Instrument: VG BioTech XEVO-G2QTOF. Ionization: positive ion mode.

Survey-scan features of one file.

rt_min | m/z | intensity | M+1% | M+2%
3.95 | 199.988 | 3.6e2 | - | -
3.96 | 207.064 | 3.9e2 | - | -
3.97 | 128.952 | 3.2e2 | - | -
3.97 | 199.988 | 2.7e2 | - | -
3.97 | 182.078 | 2.8e2 | - | -
3.98 | 182.984 | 3.0e2 | - | -
3.98 | 128.949 | 3.0e2 | - | -
3.99 | 141.959 | 4.0e2 | - | -
3.99 | 226.152 | 3.8e2 | - | -
3.99 | 425.160 | 2.7e2 | - | -
3.99 | 440.116 | 5.0e2 | - | -
3.99 | 182.084 | 2.6e2 | - | -
3.99 | 151.076 | 3.4e2 | - | -
4.00 | 161.079 | 3.1e2 | - | -
4.00 | 167.107 | 5.7e2 | - | -
4.00 | 149.096 | 4.7e2 | - | -
4.00 | 421.018 | 2.6e2 | - | -
4.00 | 238.074 | 5.4e2 | - | -
4.00 | 141.955 | 3.5e2 | - | -
4.01 | 107.085 | 5.7e2 | - | -
4.01 | 147.117 | 5.3e2 | - | -
4.01 | 205.042 | 5.7e2 | - | -
4.01 | 223.133 | 5.0e2 | - | -
4.01 | 151.076 | 4.0e2 | - | -
4.01 | 145.053 | 2.6e2 | - | -
4.01 | 183.138 | 6.4e2 | - | -
4.01 | 226.153 | 3.2e2 | - | -
4.01 | 440.112 | 4.2e2 | - | -
4.02 | 123.080 | 2.8e2 | - | -
4.02 | 205.047 | 5.8e2 | - | -
4.02 | 206.054 | 3.5e2 | - | -
4.02 | 238.076 | 3.8e2 | - | -
4.02 | 209.153 | 3.6e2 | - | -
4.03 | 171.148 | 2.8e2 | - | -
4.03 | 238.071 | 3.3e2 | - | -
4.03 | 189.130 | 3.2e2 | - | -
4.03 | 128.952 | 2.7e2 | - | -
4.04 | 399.117 | 4.0e2 | - | -
4.04 | 130.970 | 3.2e2 | - | -
4.05 | 207.067 | 3.6e2 | - | -
4.06 | 347.126 | 2.8e2 | - | -
4.06 | 130.966 | 6.2e2 | - | -
4.06 | 171.995 | 3.1e2 | - | -
4.06 | 387.202 | 2.7e2 | - | -
4.07 | 219.100 | 3.1e2 | - | -
4.07 | 182.987 | 3.6e2 | - | -
4.08 | 219.105 | 2.8e2 | - | -
4.08 | 206.082 | 2.8e2 | - | -
4.09 | 159.967 | 2.9e2 | - | -
4.09 | 158.003 | 3.8e2 | - | -
4.12 | 182.986 | 3.4e2 | - | -
4.13 | 128.950 | 2.8e2 | - | -
4.13 | 175.147 | 3.5e2 | - | -
4.14 | 159.963 | 2.6e2 | - | -
4.14 | 237.112 | 3.3e2 | - | -
4.15 | 199.987 | 3.8e2 | - | -
4.15 | 347.123 | 3.0e2 | 20 | -
4.15 | 175.117 | 2.9e2 | - | -
4.16 | 154.988 | 2.8e2 | - | -
4.16 | 237.112 | 3.5e2 | - | -
4.16 | 209.156 | 2.6e2 | - | -
4.17 | 347.122 | 3.3e2 | - | -
4.18 | 207.136 | 3.4e2 | - | -
4.18 | 457.112 | 2.7e2 | - | -
4.19 | 207.140 | 4.8e2 | - | -
4.19 | 182.987 | 4.0e2 | - | -
4.19 | 512.205 | 4.8e2 | 38 | -
4.19 | 182.984 | 3.2e2 | - | -
4.20 | 512.201 | 3.8e2 | - | -
4.20 | 113.965 | 2.6e2 | - | -
4.21 | 512.206 | 3.7e2 | - | -
4.21 | 425.161 | 2.6e2 | - | -
4.21 | 224.069 | 4.4e2 | - | -
4.22 | 353.174 | 4.8e2 | - | -
4.22 | 207.135 | 4.2e2 | - | -
4.22 | 353.170 | 6.0e2 | - | -
4.22 | 209.072 | 3.2e2 | - | -
4.23 | 350.004 | 3.8e2 | - | -
4.23 | 436.029 | 3.9e2 | - | -
4.23 | 154.991 | 2.9e2 | - | -
4.23 | 182.984 | 3.2e2 | - | -
4.23 | 1075.146 | 2.7e2 | - | -
4.23 | 128.950 | 2.7e2 | - | -
4.23 | 435.019 | 2.6e2 | - | -
4.23 | 363.066 | 4.3e2 | - | -
4.24 | 209.155 | 5.8e2 | - | -
4.24 | 719.129 | 4.9e2 | 42 | -
4.24 | 227.167 | 3.3e2 | - | -
4.24 | 176.046 | 4.5e2 | - | -
4.24 | 395.008 | 4.3e2 | - | -
4.24 | 229.977 | 5.4e2 | - | -
4.24 | 721.251 | 2.9e2 | - | -
4.24 | 698.196 | 5.9e2 | - | -
4.24 | 1076.153 | 3.1e2 | - | -
4.24 | 679.142 | 5.8e2 | - | -
4.24 | 649.139 | 3.4e2 | - | -
4.24 | 147.043 | 3.4e2 | - | -
4.24 | 1077.170 | 3.3e2 | - | -
4.25 | 734.075 | 3.2e2 | - | -
4.25 | 680.160 | 2.9e2 | - | -
4.25 | 1074.158 | 3.1e2 | - | -
4.25 | 655.209 | 2.6e2 | - | -
4.25 | 1415.239 | 3.4e2 | 63 | 47
4.25 | 141.959 | 3.4e2 | - | -
4.25 | 339.073 | 5.3e2 | - | -
4.25 | 1076.179 | 3.0e2 | - | -
4.26 | 350.008 | 5.0e2 | - | -
4.26 | 331.122 | 4.9e2 | - | -
4.26 | 327.067 | 3.4e2 | - | -
4.26 | 342.092 | 3.2e2 | - | -
4.26 | 226.079 | 3.1e2 | - | -
4.26 | 386.143 | 3.8e2 | - | -
4.26 | 698.207 | 2.9e2 | - | -
4.26 | 679.152 | 5.9e2 | - | -
4.26 | 383.112 | 4.4e2 | 31 | -
4.26 | 176.041 | 4.2e2 | - | -
4.26 | 518.137 | 2.7e2 | - | -
4.26 | 736.084 | 3.9e2 | - | -
4.26 | 545.127 | 2.7e2 | - | -
4.26 | 513.111 | 4.1e2 | - | -
4.26 | 719.118 | 4.0e2 | - | -
4.26 | 231.975 | 3.3e2 | - | -
4.27 | 649.141 | 3.3e2 | - | -
4.27 | 339.070 | 5.3e2 | - | -
4.27 | 229.974 | 5.2e2 | - | -
4.27 | 363.064 | 3.7e2 | - | -
4.27 | 331.117 | 5.6e2 | - | -
4.27 | 517.128 | 4.7e2 | - | -
4.28 | 335.163 | 5.1e2 | - | -
4.28 | 735.079 | 4.3e2 | - | -
4.28 | 130.966 | 3.8e2 | - | -
4.28 | 383.109 | 3.0e2 | - | -
4.28 | 450.194 | 2.7e2 | - | -
4.28 | 279.093 | 2.6e2 | - | -
4.28 | 179.069 | 3.3e2 | - | -
4.28 | 457.107 | 5.4e2 | - | -
4.29 | 464.213 | 5.6e2 | - | -
4.29 | 457.123 | 2.9e2 | - | -
4.29 | 425.165 | 3.9e2 | - | -
4.29 | 573.276 | 4.7e2 | - | -
4.30 | 339.072 | 4.3e2 | - | -
4.30 | 573.268 | 3.6e2 | - | -
4.30 | 182.985 | 3.3e2 | - | -
4.30 | 113.964 | 2.7e2 | - | -
4.30 | 207.138 | 5.4e2 | - | -
4.31 | 473.196 | 3.0e2 | - | -
4.31 | 436.026 | 5.1e2 | - | -
4.31 | 112.018 | 4.0e2 | - | -
4.31 | 380.059 | 3.0e2 | - | -
4.31 | 354.180 | 3.7e2 | - | -
4.31 | 279.096 | 2.7e2 | - | -
4.32 | 339.069 | 5.9e2 | - | -
4.32 | 354.170 | 2.7e2 | - | -
4.32 | 383.117 | 3.1e2 | - | -
4.32 | 209.072 | 6.3e2 | - | -
4.32 | 386.144 | 5.3e2 | - | -
4.32 | 698.193 | 2.9e2 | - | -
4.32 | 331.130 | 2.8e2 | - | -
4.32 | 395.007 | 6.1e2 | - | -
4.32 | 110.023 | 2.9e2 | - | -
4.32 | 735.083 | 5.0e2 | - | -
4.32 | 331.118 | 4.7e2 | - | -
4.32 | 469.195 | 3.2e2 | - | -
4.32 | 363.074 | 3.2e2 | - | -
4.32 | 649.130 | 3.0e2 | - | -
4.33 | 383.106 | 2.9e2 | - | -
4.33 | 719.130 | 3.7e2 | - | -
4.33 | 734.078 | 3.8e2 | - | -
4.33 | 381.044 | 3.2e2 | - | -
4.33 | 363.069 | 4.6e2 | - | -
4.33 | 158.007 | 2.8e2 | - | -
4.34 | 559.203 | 2.8e2 | - | -
4.34 | 229.978 | 2.9e2 | - | -
4.34 | 736.084 | 2.6e2 | - | -
4.34 | 128.950 | 2.9e2 | - | -
4.35 | 380.041 | 3.1e2 | - | -
4.35 | 358.124 | 3.7e2 | - | -
4.35 | 159.964 | 2.8e2 | - | -
4.35 | 175.117 | 2.7e2 | - | -
4.36 | 175.121 | 2.6e2 | - | -
4.36 | 175.042 | 6.1e2 | - | -
4.36 | 171.994 | 2.7e2 | - | -
4.37 | 159.967 | 2.7e2 | - | -
4.37 | 305.150 | 3.6e2 | - | -
4.37 | 469.120 | 3.2e2 | - | -
4.37 | 358.109 | 3.5e2 | - | -
4.38 | 208.070 | 6.1e2 | - | -
4.38 | 339.077 | 3.8e2 | - | -
4.38 | 469.180 | 3.4e2 | - | -
4.38 | 171.991 | 3.6e2 | - | -
4.39 | 379.047 | 2.9e2 | - | -
4.39 | 141.960 | 3.4e2 | - | -
4.39 | 209.155 | 2.7e2 | - | -
4.40 | 340.082 | 5.2e2 | - | -
4.40 | 517.129 | 3.1e2 | - | -
4.40 | 648.119 | 4.2e2 | - | -
4.40 | 182.985 | 3.2e2 | - | -
4.41 | 648.127 | 4.7e2 | - | -
4.41 | 199.986 | 3.3e2 | - | -
4.41 | 154.991 | 2.8e2 | - | -
